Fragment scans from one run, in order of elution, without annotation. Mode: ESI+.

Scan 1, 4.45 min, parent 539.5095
large (>25%): m/z 186.9877,289.9701,352.8878,395.4762,406.4350,420.7907,454.9362,480.5742,498.4931,507.4912,509.9549,516.5209,522.0248
small (<25%): m/z 247.9288,311.1410,320.9053,321.9134,343.8791,404.9815,445.9783,455.1685,499.5001

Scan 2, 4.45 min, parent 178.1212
large (>25%): m/z 91.0525,98.9838,119.0487,136.9360,141.9972,145.9279,159.0053,171.8586,178.1214
small (<25%): m/z 151.9440,166.9994

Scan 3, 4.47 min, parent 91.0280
large (>25%): m/z 79.0193,88.0230
small (<25%): m/z 79.3793,79.4697,79.6683,88.0988,88.4219

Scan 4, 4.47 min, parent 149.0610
large (>25%): m/z 88.9578,105.9655,127.0084,132.0054,141.8551,149.0572
small (<25%): m/z 105.0630

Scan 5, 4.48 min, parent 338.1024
large (>25%): m/z 149.0542,157.0262,176.9726,205.0399,208.0339,210.9369,217.0640,219.0601,234.0699,234.9344,236.9772,256.9638,262.9702,281.0124,295.1895,295.2236,297.9110,299.0753,310.2299,333.0831,334.9105,336.1959

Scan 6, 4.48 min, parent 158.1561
large (>25%): m/z 74.8740,99.9771,119.0822,146.9575
small (<25%): m/z 129.0733

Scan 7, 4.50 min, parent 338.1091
large (>25%): m/z 141.0016,166.0604,221.2279,225.0943,235.1263,237.2159,239.1702,240.0503,240.9505,243.0564,245.7726,269.1078,279.0861,295.1791,297.1119,299.1611,311.1373,314.0545,314.1531,315.0664,319.2864,335.6711

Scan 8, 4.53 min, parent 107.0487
large (>25%): m/z 107.0471
small (<25%): m/z 88.7193

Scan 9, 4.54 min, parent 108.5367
large (>25%): m/z 87.0032,96.0101,97.0276,98.9580,105.0201,107.0198
small (<25%): m/z 98.9976

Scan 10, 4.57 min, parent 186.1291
large (>25%): m/z 79.0201,84.9642,86.9661,95.0871,98.9856,105.0628,127.0352,141.0865,143.9989,145.0262,162.0057,163.1110,167.0326,170.0520,180.0133,181.0657,181.1192,181.1379
small (<25%): m/z 146.0526

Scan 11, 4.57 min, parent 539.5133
large (>25%): m/z 133.0626,176.1166,232.9244,247.9119,264.0025,299.0199,330.9529,337.0928,394.0387,395.4844,425.0787,441.9818,470.7365,498.5027,498.5980,498.9798,499.4906,507.5003,507.5823,510.0126,523.0421,530.5154

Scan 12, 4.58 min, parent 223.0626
large (>25%): m/z 207.0330,223.0616
small (<25%): m/z 109.1047,125.0955,149.1486,151.0189,151.0751,159.9690,173.0670,178.1272,180.1172,185.2192,190.9936,193.0016,193.0955,194.9979,203.9962,206.0598,208.0299,209.0133,210.0116,219.8371

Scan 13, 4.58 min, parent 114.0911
large (>25%): m/z 114.0900
small (<25%): m/z 95.9263

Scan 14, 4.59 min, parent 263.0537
large (>25%): m/z 105.0322,115.9788,122.0527,140.9991,143.9985,157.0783,159.0752,190.0798,205.0822,207.0340,209.0181,216.9728,217.0431,225.0385,226.0284,227.0727,229.9846,235.0345,241.0828,250.0918
small (<25%): m/z 223.8936,241.1229

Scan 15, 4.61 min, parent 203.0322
large (>25%): m/z 109.1090,116.9507,143.9964,162.0122,168.8617,173.0881,180.0189
small (<25%): m/z 144.9975,169.1149,184.9813,187.0962

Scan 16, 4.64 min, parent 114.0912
large (>25%): m/z 114.0908
small (<25%): m/z 82.0653

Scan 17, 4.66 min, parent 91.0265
large (>25%): m/z 79.0178,81.5189,88.0229
small (<25%): m/z 84.8218,88.4967,88.6857

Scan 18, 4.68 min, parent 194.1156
large (>25%): m/z 97.9856,135.0458,151.9367,151.9759,153.0930,157.0287,159.0003,169.9848,173.1144,194.1164
small (<25%): m/z 136.8174,152.8496,187.9512

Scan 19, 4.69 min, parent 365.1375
large (>25%): m/z 113.0562,151.0974,175.1316,181.0980,206.8743,217.0933,224.1380,243.1030,268.1207,282.0497,288.0708,299.9698,303.1699,305.2085,318.0020,325.0812,325.1636,341.0355,344.1999,348.2056,348.3095,365.1335

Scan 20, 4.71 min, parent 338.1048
large (>25%): m/z 151.0974,158.9978,190.2337,215.0274,243.0379,247.1115,250.9449,252.9390,261.0620,283.8353,289.0230,307.1042,314.2096,318.9953,319.2723,320.1005,328.8014,331.2245,338.1054
small (<25%): m/z 275.8577,281.1723,326.7787

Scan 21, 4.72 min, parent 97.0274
large (>25%): m/z 86.6291,87.0071,87.1665,90.5133,97.0236

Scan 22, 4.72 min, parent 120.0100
large (>25%): m/z 89.0116,108.0196,112.9779,118.0562,120.0111
small (<25%): m/z 106.0391,113.9583

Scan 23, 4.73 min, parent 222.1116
large (>25%): m/z 97.9914,143.9987,144.9856,161.0522,162.9981,167.0224,180.0054,180.9428,203.9794

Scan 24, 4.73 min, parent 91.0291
large (>25%): m/z 81.5206,85.5262,88.0256,88.5284

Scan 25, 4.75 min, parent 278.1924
large (>25%): m/z 82.0257,103.0533,105.0669,117.0732,149.0225,170.0131,172.1374,175.0603,181.0817,194.9841,195.0424,209.0786,216.0603,220.9144,221.0090,229.0181,233.1311,247.1268,249.0995,250.0542,255.0741,259.0998

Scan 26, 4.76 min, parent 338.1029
large (>25%): m/z 131.0683,151.0972,188.0000,190.9030,195.9903,261.1645,271.2216,278.0772,280.2228,295.0628,304.8332,314.8509,315.0767,315.1155,319.2684,323.7918,324.9876,331.2097,332.1365
small (<25%): m/z 98.1232,99.0905

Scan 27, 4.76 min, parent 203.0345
large (>25%): m/z 131.9710,133.1130,137.1313,143.9907,149.0977,162.0080,186.1647,195.0258,196.9962,197.9851
small (<25%): m/z 180.0080

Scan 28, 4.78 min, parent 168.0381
large (>25%): m/z 95.0813,102.9706,111.0905,137.9403,139.9884,141.9924,143.9933,155.9841,162.0097
small (<25%): m/z 84.9604,113.9646,117.0647,121.0621,125.9866,155.0347

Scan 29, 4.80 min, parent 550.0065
large (>25%): m/z 116.0015,149.0225,160.0149,233.0701,260.8884,322.9161,342.0124,350.9856,386.4715,414.3357,441.0588,451.9971,474.5701,507.5153,518.4741,518.9977,526.9974,527.5117,531.5509,538.9923,540.5071,546.1602

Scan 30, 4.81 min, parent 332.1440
large (>25%): m/z 105.0303,149.0588,150.0678,157.0286,158.1091,159.0027,168.0361,195.0286,212.9336,229.0814,247.9558,269.2382,274.9536,288.9958,290.3017,300.1830,315.1827
small (<25%): m/z 168.8100,275.0887,289.2527,313.2939,318.3173

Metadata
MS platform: maXis
Run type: blank
Method: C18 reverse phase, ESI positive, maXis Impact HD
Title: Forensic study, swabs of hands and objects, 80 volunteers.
